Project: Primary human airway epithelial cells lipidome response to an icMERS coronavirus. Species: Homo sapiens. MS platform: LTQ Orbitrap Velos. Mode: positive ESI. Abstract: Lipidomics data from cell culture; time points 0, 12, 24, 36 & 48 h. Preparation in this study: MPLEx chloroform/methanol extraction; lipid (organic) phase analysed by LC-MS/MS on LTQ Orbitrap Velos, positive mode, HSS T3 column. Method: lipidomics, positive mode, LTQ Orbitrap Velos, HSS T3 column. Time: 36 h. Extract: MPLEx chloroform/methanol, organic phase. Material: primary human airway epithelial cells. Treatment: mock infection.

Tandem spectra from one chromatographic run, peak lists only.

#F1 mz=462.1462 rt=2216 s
341.1858 | 1
342.0606 | 1
346.1220 | 2
377.0879 | 5
378.1021 | 1
391.2342 | 1
392.3627 | 7
402.1311 | 2
403.2592 | 2
406.3627 | 2
418.0741 | 2
419.0765 | 2
420.2097 | 1
421.2117 | 1
426.4714 | 2
427.3063 | 2
428.3616 | 1
429.0934 | 2
443.4683 | 11
444.4644 | 18
445.1699 | 100
453.4667 | 2

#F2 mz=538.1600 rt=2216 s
149.0444 | 85
150.0432 | 12
151.0413 | 22
167.0550 | 27
221.0843 | 11
223.0651 | 13
281.0505 | 47
282.0512 | 17
283.0477 | 55
299.0608 | 85
300.0615 | 37
301.0580 | 100
304.9042 | 11
322.9144 | 22
344.9752 | 11
346.9731 | 26
360.8375 | 13
361.0252 | 22
415.0346 | 13
417.0337 | 78
419.8513 | 50
478.8645 | 54

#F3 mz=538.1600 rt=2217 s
281.0605 | 8
282.0336 | 5
283.0385 | 12
417.0953 | 1
478.1003 | 3
478.9933 | 2
505.1492 | 37
505.9200 | 1
519.7419 | 3
521.1479 | 100
522.2065 | 2

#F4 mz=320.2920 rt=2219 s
83.0905 | 13
110.0789 | 17
110.9746 | 9
123.1244 | 22
184.0138 | 16
190.0272 | 15
199.2486 | 13
203.1828 | 14
209.2325 | 10
222.1878 | 10
238.0489 | 23
242.7749 | 10
248.2328 | 15
259.2205 | 9
262.0521 | 15
263.1714 | 10
264.2708 | 19
285.3205 | 18
293.2823 | 17
302.3496 | 100
303.2080 | 57
311.1532 | 35

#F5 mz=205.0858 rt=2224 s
97.0588 | 12
104.1032 | 8
105.0605 | 8
121.1504 | 14
145.0040 | 20
147.0236 | 16
148.0853 | 12
149.0804 | 100
159.1451 | 11
163.1306 | 51
164.0043 | 18
177.0261 | 29
177.8948 | 18
187.1211 | 36
188.1290 | 21
194.9866 | 5

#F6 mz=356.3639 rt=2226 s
94.9481 | 5
95.0853 | 4
97.9902 | 4
103.0750 | 30
104.0782 | 15
109.1002 | 4
128.9536 | 16
144.9278 | 6
156.1742 | 27
184.2054 | 100
188.1999 | 7
212.2366 | 100
216.2306 | 10
240.2676 | 22
258.2473 | 4
284.3302 | 44
285.0095 | 15
286.0091 | 23
287.0052 | 8
300.3253 | 33
326.3408 | 10
338.3763 | 56

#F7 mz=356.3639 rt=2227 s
103.0912 | 16
105.1361 | 7
176.1079 | 8
177.1373 | 16
213.0822 | 7
267.1417 | 8
268.0906 | 8
269.2390 | 9
275.1799 | 11
282.1406 | 10
296.1702 | 24
297.2263 | 17
299.3216 | 8
300.3487 | 85
314.2364 | 6
320.2481 | 13
321.2653 | 16
326.1869 | 9
328.3679 | 16
338.3621 | 89
339.2976 | 100
340.1913 | 6

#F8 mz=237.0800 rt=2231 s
116.9678 | 52
134.9784 | 8
152.9889 | 2
195.0358 | 100
237.0827 | 15

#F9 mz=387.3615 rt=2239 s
85.0754 | 18
149.1417 | 5
163.1877 | 5
175.1271 | 5
179.2287 | 6
189.1554 | 6
193.1729 | 8
203.2016 | 6
205.1813 | 6
207.2215 | 9
219.2043 | 12
221.2012 | 11
233.2277 | 22
243.2943 | 7
247.2524 | 10
259.2440 | 7
261.2935 | 11
275.2988 | 13
287.3198 | 35
301.3347 | 12
369.3824 | 100
370.3419 | 17

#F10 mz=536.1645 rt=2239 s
149.0446 | 50
167.0551 | 16
221.0839 | 10
223.0629 | 9
225.0424 | 3
239.0944 | 7
281.0506 | 59
283.0297 | 1
297.0819 | 1
299.0611 | 100
326.9645 | 3
341.0169 | 7
344.9758 | 21
355.0697 | 2
359.0280 | 15
415.0356 | 47
417.8544 | 1
476.8694 | 1
503.1064 | 3

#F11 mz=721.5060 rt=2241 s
183.9749 | 20
341.0139 | 12
395.0853 | 15
465.0863 | 28
527.3511 | 13
590.1122 | 14
601.5320 | 19
606.6018 | 31
619.0829 | 19
620.5521 | 16
623.4651 | 51
636.1073 | 52
637.0636 | 55
639.3486 | 20
659.2759 | 31
661.3831 | 46
662.8928 | 20
663.5459 | 37
677.5005 | 27
678.1466 | 25
703.6426 | 100
704.5251 | 32

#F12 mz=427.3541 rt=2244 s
111.0695 | 5
129.0413 | 13
185.1523 | 11
203.1884 | 5
251.2033 | 5
267.2738 | 5
269.1489 | 100
287.2515 | 18
295.2413 | 5
296.9763 | 7
301.0644 | 8
315.3164 | 15
339.2292 | 6
342.1061 | 6
367.3296 | 17
371.1985 | 17
381.3710 | 10
382.8321 | 6
391.3147 | 6
399.7061 | 5
409.2687 | 51
410.1591 | 30

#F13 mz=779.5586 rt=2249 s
171.1543 | 12
361.4206 | 11
479.3790 | 15
507.3307 | 10
594.3994 | 15
629.8044 | 12
649.3565 | 11
661.6779 | 18
681.7660 | 16
693.9805 | 38
694.7894 | 21
695.5193 | 16
697.4832 | 30
716.5247 | 32
719.4912 | 37
720.6932 | 39
721.5724 | 31
734.9973 | 11
743.5873 | 14
761.6262 | 100
762.6658 | 15
763.5731 | 14

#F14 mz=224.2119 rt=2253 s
110.0633 | 24
112.1077 | 1
113.1276 | 3
124.1089 | 92
125.1435 | 12
127.1255 | 9
138.0860 | 72
139.0738 | 6
140.0827 | 2
141.1803 | 5
152.1115 | 100
153.0630 | 15
154.0024 | 1
164.1728 | 7
165.1541 | 5
167.1988 | 28
178.1486 | 2
182.1557 | 6
207.2307 | 10

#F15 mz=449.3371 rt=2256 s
109.1129 | 7
282.3255 | 4
291.1775 | 4
319.1729 | 5
329.3746 | 5
335.2453 | 6
361.1758 | 6
363.9957 | 7
365.2884 | 5
375.1623 | 9
377.4522 | 5
389.0988 | 14
391.3514 | 19
392.7837 | 5
393.4605 | 6
406.1346 | 5
407.4158 | 5
413.3352 | 21
414.3260 | 4
431.3664 | 100
432.1710 | 31
433.2505 | 25

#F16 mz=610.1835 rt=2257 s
149.0444 | 18
167.0550 | 5
221.0838 | 28
222.0838 | 12
239.0943 | 16
240.0947 | 8
281.0507 | 13
282.0509 | 9
285.0087 | 28
286.0091 | 21
299.0609 | 17
300.0615 | 16
344.9744 | 4
345.9764 | 5
355.0694 | 66
356.0695 | 100
400.9838 | 7
401.9832 | 9
415.0345 | 4
416.0358 | 11
418.9929 | 5
419.9955 | 9

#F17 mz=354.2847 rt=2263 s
103.0767 | 100
119.1228 | 1
163.1987 | 1
175.0858 | 73
267.0430 | 2
292.1469 | 1
294.2883 | 1
296.2793 | 1
310.3676 | 2
335.2947 | 1
337.2673 | 32

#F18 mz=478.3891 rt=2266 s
179.1361 | 5
181.1605 | 7
195.0478 | 7
266.3336 | 7
317.1792 | 6
323.3498 | 7
339.3182 | 5
357.0900 | 10
358.2462 | 13
359.2542 | 7
371.2620 | 6
387.9106 | 11
391.4755 | 10
393.0458 | 18
418.7563 | 14
419.4130 | 13
420.4201 | 11
422.4749 | 5
437.1073 | 8
442.5026 | 12
460.5167 | 100
461.4375 | 71

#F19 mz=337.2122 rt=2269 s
81.1066 | 4
109.0964 | 5
111.0979 | 6
151.1216 | 9
153.1373 | 5
180.1911 | 5
193.2089 | 4
207.1556 | 4
211.2102 | 4
219.2198 | 5
237.1429 | 4
239.2303 | 9
249.1523 | 7
252.1741 | 5
253.2375 | 7
277.1780 | 17
279.1788 | 7
295.2455 | 7
301.2363 | 20
302.3357 | 11
319.2407 | 100
320.3080 | 80

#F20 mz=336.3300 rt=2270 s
123.1256 | 2
182.1193 | 2
196.2319 | 2
198.1931 | 3
203.2332 | 2
212.1765 | 3
217.2191 | 2
224.1986 | 2
235.1996 | 3
237.2449 | 3
238.2766 | 3
239.1975 | 2
240.2353 | 3
252.1597 | 2
254.3124 | 4
266.2509 | 3
276.1576 | 3
277.2845 | 3
280.1565 | 4
301.2685 | 23
318.2054 | 12
319.3082 | 100

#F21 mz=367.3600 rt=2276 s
123.0339 | 10
137.0548 | 6
153.0371 | 5
191.2306 | 8
205.2455 | 5
237.2521 | 4
283.2893 | 8
291.2922 | 5
293.1204 | 5
297.2815 | 5
307.1928 | 14
309.1824 | 11
311.2505 | 12
321.1844 | 5
323.2307 | 4
324.1161 | 4
325.3385 | 5
331.4014 | 20
336.3179 | 6
339.2913 | 6
349.2903 | 100
350.2747 | 11

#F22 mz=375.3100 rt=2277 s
109.1011 | 2
128.9531 | 3
138.1015 | 1
167.0737 | 1
205.1026 | 2
207.1162 | 100
263.1789 | 33
319.2411 | 10
360.2792 | 11
367.3659 | 1

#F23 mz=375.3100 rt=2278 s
123.1047 | 3
151.1493 | 2
207.0747 | 100
255.1758 | 2
261.1800 | 3
263.1390 | 81
263.9942 | 3
270.2203 | 2
287.1453 | 4
289.7878 | 5
291.0678 | 5
301.3061 | 2
305.2714 | 2
315.1972 | 6
317.1709 | 4
317.9456 | 4
319.2697 | 16
347.2988 | 3
357.2196 | 15
358.2094 | 6
360.3725 | 3
375.3154 | 11

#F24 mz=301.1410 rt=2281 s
129.1467 | 11
155.0604 | 18
174.9643 | 12
190.0742 | 8
202.1501 | 26
203.0550 | 7
209.1933 | 18
212.9441 | 7
215.1884 | 12
217.2602 | 12
218.2725 | 8
219.1209 | 8
226.7993 | 32
244.1957 | 18
245.1165 | 24
255.2737 | 11
258.0930 | 13
259.2635 | 51
272.3016 | 19
274.1434 | 9
282.2747 | 26
283.2143 | 100

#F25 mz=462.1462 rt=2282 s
102.1259 | 21
119.9336 | 20
128.9517 | 20
164.9193 | 22
206.9768 | 29
341.0180 | 50
359.0272 | 100

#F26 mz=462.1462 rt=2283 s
209.2525 | 2
341.3971 | 1
362.3484 | 1
363.3307 | 2
377.1598 | 4
378.0757 | 1
385.4760 | 1
388.3867 | 1
402.2687 | 6
403.3188 | 2
406.3692 | 2
418.6926 | 1
426.4359 | 2
430.3198 | 1
443.4753 | 7
445.2145 | 100

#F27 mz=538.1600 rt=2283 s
149.0445 | 84
151.0413 | 21
167.0551 | 30
221.0841 | 11
281.0507 | 48
282.0508 | 26
283.0476 | 52
299.0608 | 79
300.0616 | 38
301.0581 | 100
304.9028 | 18
322.9138 | 29
344.9750 | 12
346.9733 | 29
360.8381 | 17
361.0252 | 21
415.0339 | 11
416.0345 | 11
417.0334 | 77
419.8513 | 72
478.8647 | 69
479.8689 | 11

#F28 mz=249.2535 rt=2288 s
121.1558 | 2
132.1349 | 100
137.1559 | 2
149.1871 | 2
152.1561 | 2
161.1149 | 3
164.9999 | 4
171.0193 | 2
180.0194 | 2
189.2027 | 5
191.1189 | 1
192.2135 | 6
193.1945 | 1
203.1998 | 3
213.2132 | 2
221.2181 | 2
231.2209 | 13
232.2126 | 4

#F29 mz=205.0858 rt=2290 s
103.9395 | 2
105.0833 | 8
109.1027 | 5
121.1354 | 5
123.1498 | 11
144.9464 | 7
146.9778 | 10
149.0529 | 100
151.1100 | 5
159.1433 | 2
161.1140 | 8
163.1122 | 36
163.9615 | 8
186.2008 | 4
187.1836 | 41
188.1608 | 20

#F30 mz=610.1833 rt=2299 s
146.9814 | 3
149.0446 | 15
167.0550 | 5
221.0839 | 26
225.0426 | 2
239.0945 | 14
266.9988 | 2
268.9789 | 1
281.0504 | 13
285.0090 | 27
299.0611 | 21
344.9763 | 5
355.0694 | 100
373.0795 | 2
400.9837 | 10
415.0353 | 11
418.9944 | 7
486.4276 | 9
489.0534 | 2

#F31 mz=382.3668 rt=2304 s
135.9072 | 5
223.2455 | 8
255.1308 | 7
270.3202 | 14
283.3003 | 7
287.2046 | 5
294.2057 | 10
298.3302 | 27
310.2303 | 19
321.6883 | 16
322.9905 | 28
324.2001 | 17
325.2425 | 7
326.4005 | 9
327.2262 | 5
339.1973 | 8
340.2082 | 11
352.3495 | 8
354.4216 | 15
364.3054 | 100
365.2440 | 99
365.9742 | 9

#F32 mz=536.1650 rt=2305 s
149.0446 | 51
167.0551 | 19
221.0840 | 11
223.0631 | 10
225.0424 | 4
239.0944 | 7
281.0506 | 57
283.0291 | 1
297.0822 | 1
299.0611 | 100
326.9644 | 3
341.0172 | 7
344.9759 | 20
355.0690 | 2
359.0278 | 16
415.0357 | 45
417.8567 | 2
476.8704 | 2
503.1064 | 3

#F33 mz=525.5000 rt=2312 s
255.1997 | 12
283.2359 | 9
295.2222 | 9
412.1172 | 9
425.1795 | 9
437.3918 | 12
439.1382 | 9
440.0853 | 19
441.1886 | 23
453.2218 | 11
459.0441 | 10
463.0740 | 17
465.2243 | 44
466.2256 | 17
467.4078 | 18
469.3696 | 16
470.2256 | 9
484.2337 | 9
507.3993 | 100
508.2267 | 42
508.9677 | 85
516.9191 | 9

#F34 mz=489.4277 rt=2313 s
283.0627 | 10
328.2819 | 9
357.2601 | 9
369.1774 | 9
371.0628 | 6
375.2767 | 10
401.2417 | 7
404.1084 | 14
404.9920 | 12
415.3770 | 9
417.4225 | 7
429.1327 | 30
430.1337 | 6
431.3009 | 21
433.3116 | 14
445.2923 | 15
453.3572 | 8
458.9557 | 10
471.4313 | 100
472.4197 | 24
474.8745 | 8
480.3583 | 18

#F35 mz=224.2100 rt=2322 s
98.1127 | 3
110.0519 | 29
112.1377 | 3
113.1357 | 8
124.1029 | 85
125.0735 | 12
127.1641 | 2
138.1381 | 64
139.0948 | 2
141.0785 | 9
152.1237 | 100
152.8850 | 5
164.1436 | 13
167.1941 | 36
178.1437 | 5
181.2298 | 11
182.1357 | 8
183.1204 | 2
194.1783 | 2
206.2088 | 10
207.1770 | 11
208.0782 | 3

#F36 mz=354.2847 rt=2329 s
103.0581 | 100
119.1371 | 2
175.1276 | 61
192.2207 | 1
213.1353 | 1
268.9731 | 1
294.2585 | 2
296.0995 | 2
312.3813 | 28
325.3790 | 1
335.8379 | 2
337.2898 | 36

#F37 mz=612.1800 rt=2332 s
149.0445 | 24
167.0546 | 10
221.0838 | 32
222.0843 | 7
223.0804 | 11
239.0943 | 22
241.0900 | 7
281.0509 | 11
283.0476 | 5
285.0089 | 25
286.0092 | 12
287.0063 | 20
299.0612 | 20
300.0627 | 5
301.0584 | 16
355.0689 | 61
356.0693 | 44
357.0664 | 100
402.9844 | 12
417.0338 | 13
418.9919 | 4
420.9914 | 13

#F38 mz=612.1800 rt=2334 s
221.0231 | 3
269.0737 | 4
281.0293 | 4
282.1701 | 2
283.1295 | 5
355.0212 | 61
356.0838 | 49
357.0444 | 100
371.2254 | 3
372.1028 | 2
373.1888 | 6
417.1761 | 3
487.4152 | 3
491.1557 | 3
527.1550 | 6
552.3434 | 3
554.4173 | 2
556.4100 | 2
579.1200 | 10
593.6019 | 5
594.3337 | 9
595.4393 | 13

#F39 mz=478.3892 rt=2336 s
237.1157 | 7
297.1618 | 7
300.2730 | 60
347.2279 | 10
349.1895 | 24
357.2523 | 18
379.4360 | 9
391.3269 | 7
393.1776 | 20
405.2672 | 16
414.9190 | 8
418.3434 | 8
419.0654 | 13
434.1126 | 9
435.0822 | 7
436.6962 | 7
442.3097 | 12
443.2028 | 19
451.4676 | 8
460.3096 | 100
461.3282 | 81
470.1713 | 9

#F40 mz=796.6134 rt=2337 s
184.1127 | 4
227.1662 | 100
228.0646 | 5
255.2498 | 11
315.3504 | 5
359.2636 | 7
511.1640 | 2
586.0125 | 2
594.3098 | 2
597.7590 | 2
655.7435 | 6
695.6740 | 2
711.2706 | 4
711.9752 | 4
727.1918 | 2
735.3903 | 2
736.5258 | 4
737.6796 | 22
753.7013 | 2
763.0242 | 3
778.6274 | 11
779.7076 | 13

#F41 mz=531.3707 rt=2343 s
195.1109 | 10
311.2201 | 9
333.2869 | 9
357.2270 | 10
371.2446 | 10
415.3195 | 9
427.0906 | 10
433.5112 | 13
445.3958 | 9
446.1096 | 34
446.9571 | 12
471.2582 | 43
473.4752 | 61
475.2332 | 36
485.5687 | 9
487.2752 | 17
495.1949 | 29
496.2174 | 12
497.2790 | 23
512.8108 | 59
513.5039 | 100
514.3982 | 13

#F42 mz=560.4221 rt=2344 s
222.1791 | 20
441.3445 | 9
442.3624 | 10
473.3075 | 100
475.1966 | 24
476.1514 | 9
497.3439 | 9
498.2484 | 15
499.5265 | 37
500.6741 | 19
502.4720 | 21
507.4913 | 10
514.4087 | 13
515.6552 | 23
517.1138 | 20
524.3072 | 18
525.4038 | 23
541.5493 | 27
542.4701 | 69
543.5234 | 60
551.7377 | 31
560.4172 | 65

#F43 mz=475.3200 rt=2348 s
106.8857 | 1
120.0595 | 1
156.1637 | 1
177.9429 | 1
306.1326 | 3
307.1354 | 3
322.9647 | 1
361.1927 | 9
362.1952 | 60
363.1980 | 95
417.0536 | 1
418.2574 | 31
419.2607 | 100
445.4887 | 1
475.3231 | 34

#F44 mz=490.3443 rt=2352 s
324.9712 | 5
341.1270 | 7
347.3379 | 6
371.2352 | 10
390.8943 | 6
392.4471 | 5
403.0105 | 4
405.2737 | 8
406.1923 | 9
431.3951 | 21
433.4402 | 20
434.2985 | 10
435.3772 | 12
445.3253 | 7
447.5493 | 10
455.4077 | 17
459.4441 | 5
462.8984 | 6
463.9730 | 5
473.3636 | 100
474.4689 | 30
483.0586 | 14

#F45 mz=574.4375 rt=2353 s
427.4219 | 13
439.3396 | 12
455.5190 | 15
472.6668 | 14
473.4271 | 100
474.3743 | 43
475.4173 | 78
487.4378 | 21
489.2784 | 26
489.9489 | 17
513.7540 | 14
514.5113 | 20
515.5117 | 25
516.4399 | 49
518.3286 | 23
529.4835 | 21
530.2711 | 13
539.5549 | 26
544.2341 | 13
555.6970 | 45
556.5168 | 87
557.5039 | 62

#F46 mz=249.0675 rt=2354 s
118.1092 | 24
123.1256 | 1
132.1777 | 100
134.9980 | 1
149.1757 | 1
171.1368 | 2
179.1935 | 1
187.1787 | 1
189.1646 | 3
191.1469 | 5
203.0968 | 1
205.1018 | 3
207.1818 | 5
230.1583 | 1
231.2198 | 15
232.2238 | 2

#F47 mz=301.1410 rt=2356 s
83.0663 | 13
115.0839 | 6
137.1376 | 5
159.2007 | 11
162.1980 | 6
163.1080 | 12
170.9775 | 10
195.2324 | 10
203.0966 | 10
204.2462 | 13
209.2615 | 7
215.1982 | 15
217.2669 | 17
224.0557 | 19
225.2793 | 16
227.7378 | 27
243.0533 | 22
259.0079 | 4
283.2892 | 100
284.1952 | 9

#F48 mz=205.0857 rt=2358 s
93.0468 | 11
104.9540 | 8
107.1273 | 9
121.1073 | 21
131.1023 | 7
145.1042 | 7
146.9389 | 13
148.0080 | 4
149.0521 | 100
163.1613 | 74
163.9699 | 25
187.0659 | 50
188.1064 | 12

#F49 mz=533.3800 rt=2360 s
311.3354 | 3
327.2104 | 3
345.3106 | 4
357.1370 | 4
371.2536 | 3
383.1844 | 3
433.6807 | 3
445.4044 | 4
447.9785 | 10
459.4396 | 8
471.7522 | 3
473.3941 | 100
474.3871 | 72
477.4295 | 4
489.2730 | 5
491.1619 | 5
497.1944 | 4
498.1902 | 5
515.4601 | 57
516.3748 | 18
517.3707 | 5
525.1440 | 13

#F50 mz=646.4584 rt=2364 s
156.1469 | 41
174.1284 | 95
184.0422 | 4
245.2625 | 4
355.1976 | 5
415.8571 | 4
432.1934 | 3
474.4749 | 3
528.1683 | 6
531.5637 | 4
535.2520 | 3
543.6069 | 5
561.1250 | 19
562.2772 | 5
583.7291 | 6
586.5259 | 14
588.8300 | 6
602.8925 | 5
604.2888 | 3
628.4696 | 100
629.4653 | 51
637.3727 | 4

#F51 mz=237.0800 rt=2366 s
116.9679 | 52
134.9784 | 8
152.9889 | 2
195.0358 | 100
237.0827 | 15

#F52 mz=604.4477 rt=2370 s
132.0811 | 20
152.8373 | 10
267.1781 | 11
473.3816 | 18
475.2467 | 11
516.6000 | 11
519.2147 | 97
520.0334 | 36
529.2430 | 10
530.6671 | 11
541.3972 | 13
543.4005 | 24
544.5835 | 46
545.4683 | 19
546.5134 | 19
559.7380 | 13
561.3245 | 30
574.3345 | 11
585.7917 | 17
586.6723 | 100
587.5460 | 76
595.4230 | 14

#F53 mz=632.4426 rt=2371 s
142.0015 | 24
160.0899 | 45
184.0319 | 4
223.0485 | 5
431.4238 | 4
493.3766 | 6
511.8466 | 5
520.3788 | 7
527.3952 | 16
545.3904 | 16
547.1454 | 36
548.1635 | 15
558.1956 | 5
571.1476 | 8
573.2169 | 5
574.4380 | 15
575.4085 | 6
588.2721 | 7
596.9031 | 9
614.4749 | 100
615.5458 | 24
624.2067 | 13

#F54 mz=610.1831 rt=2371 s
149.0445 | 17
167.0551 | 5
221.0838 | 26
225.0422 | 3
239.0944 | 16
266.9987 | 1
268.9769 | 1
281.0504 | 12
285.0089 | 30
299.0609 | 20
326.9653 | 1
339.0373 | 1
344.9762 | 6
355.0692 | 100
359.0276 | 1
371.0999 | 1
373.0800 | 2
400.9839 | 10
415.0354 | 10
418.9943 | 9
489.0553 | 2

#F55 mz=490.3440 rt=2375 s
312.2607 | 7
351.3029 | 10
357.2203 | 8
369.1209 | 8
371.3186 | 13
373.1504 | 9
388.1475 | 12
405.1236 | 19
406.1567 | 12
415.3622 | 8
418.3764 | 8
427.2573 | 10
430.4367 | 29
431.2633 | 8
432.1219 | 15
434.3895 | 53
447.0879 | 12
455.3127 | 23
472.4893 | 100
473.4568 | 76
481.3423 | 14
481.9772 | 13

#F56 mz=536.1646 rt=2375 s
149.0445 | 47
167.0550 | 17
221.0839 | 11
223.0630 | 10
225.0423 | 4
239.0941 | 5
281.0505 | 56
283.0289 | 2
297.0827 | 2
299.0610 | 100
326.9650 | 3
341.0171 | 6
344.9756 | 22
355.0685 | 2
359.0276 | 17
415.0355 | 42
417.8556 | 3
476.8686 | 2
503.1067 | 3

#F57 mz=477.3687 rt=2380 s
151.1550 | 8
165.1017 | 8
193.1359 | 8
209.2679 | 7
357.2041 | 5
358.2694 | 6
365.3826 | 6
376.9051 | 6
393.1108 | 15
400.2212 | 6
417.1686 | 19
418.1553 | 14
419.3635 | 19
420.3043 | 12
421.3799 | 9
432.4126 | 6
433.2678 | 9
441.4775 | 8
449.5338 | 6
458.8175 | 13
459.4720 | 100
460.3436 | 55

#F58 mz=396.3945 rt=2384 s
242.2849 | 6
251.1381 | 5
253.1491 | 7
298.0646 | 13
310.9630 | 12
312.0777 | 13
320.3002 | 5
323.3703 | 6
335.3204 | 7
336.2228 | 7
337.1761 | 7
338.2126 | 19
339.1098 | 19
340.2153 | 9
350.4157 | 19
351.2436 | 7
352.3148 | 10
354.2555 | 8
361.3105 | 5
366.4164 | 5
378.3394 | 100
379.2621 | 51

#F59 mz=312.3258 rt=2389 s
114.0450 | 10
121.0425 | 17
140.1330 | 9
166.1596 | 9
183.1096 | 12
185.1731 | 9
212.2683 | 12
220.2578 | 11
226.9936 | 50
227.9967 | 15
237.0554 | 11
239.2721 | 9
252.2002 | 44
255.2002 | 16
256.2998 | 17
266.2870 | 16
267.3028 | 22
269.1898 | 17
276.3354 | 14
280.1701 | 11
294.2356 | 100
295.1541 | 42

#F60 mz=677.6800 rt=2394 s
304.2657 | 2
305.2953 | 1
322.2949 | 4
323.3801 | 3
338.3101 | 50
339.3143 | 100
340.3291 | 56
659.6804 | 2

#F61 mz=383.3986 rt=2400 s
111.1460 | 5
127.0842 | 5
267.1149 | 7
271.2599 | 12
281.2920 | 11
295.2285 | 8
298.0379 | 5
309.2534 | 6
321.1903 | 6
323.2939 | 26
324.1534 | 7
325.2119 | 8
327.2079 | 8
337.3483 | 6
338.3611 | 35
340.1060 | 5
341.2006 | 12
347.1362 | 7
351.4170 | 10
365.3221 | 100
366.3104 | 12
367.2361 | 6

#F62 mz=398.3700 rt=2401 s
128.0435 | 35
139.1248 | 5
199.0831 | 11
218.0675 | 5
233.2273 | 7
266.1888 | 5
281.1824 | 9
286.2352 | 5
299.2305 | 71
309.2198 | 6
310.2770 | 11
339.2200 | 9
340.3248 | 8
342.0573 | 5
349.7417 | 11
352.4133 | 21
355.2720 | 6
362.2078 | 9
363.3074 | 13
370.4501 | 9
380.2972 | 89
381.3025 | 100

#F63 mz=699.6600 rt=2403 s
361.2676 | 15
362.1648 | 13
362.9595 | 17
537.3696 | 10
555.5468 | 8
560.3733 | 11
579.6871 | 11
601.6145 | 100
602.5696 | 34
611.3699 | 12
614.1995 | 14
615.1764 | 19
624.7314 | 10
639.3047 | 11
640.3677 | 20
641.4392 | 17
655.4002 | 20
663.9922 | 18
665.8551 | 8
681.4843 | 56
682.5007 | 44
683.5497 | 10
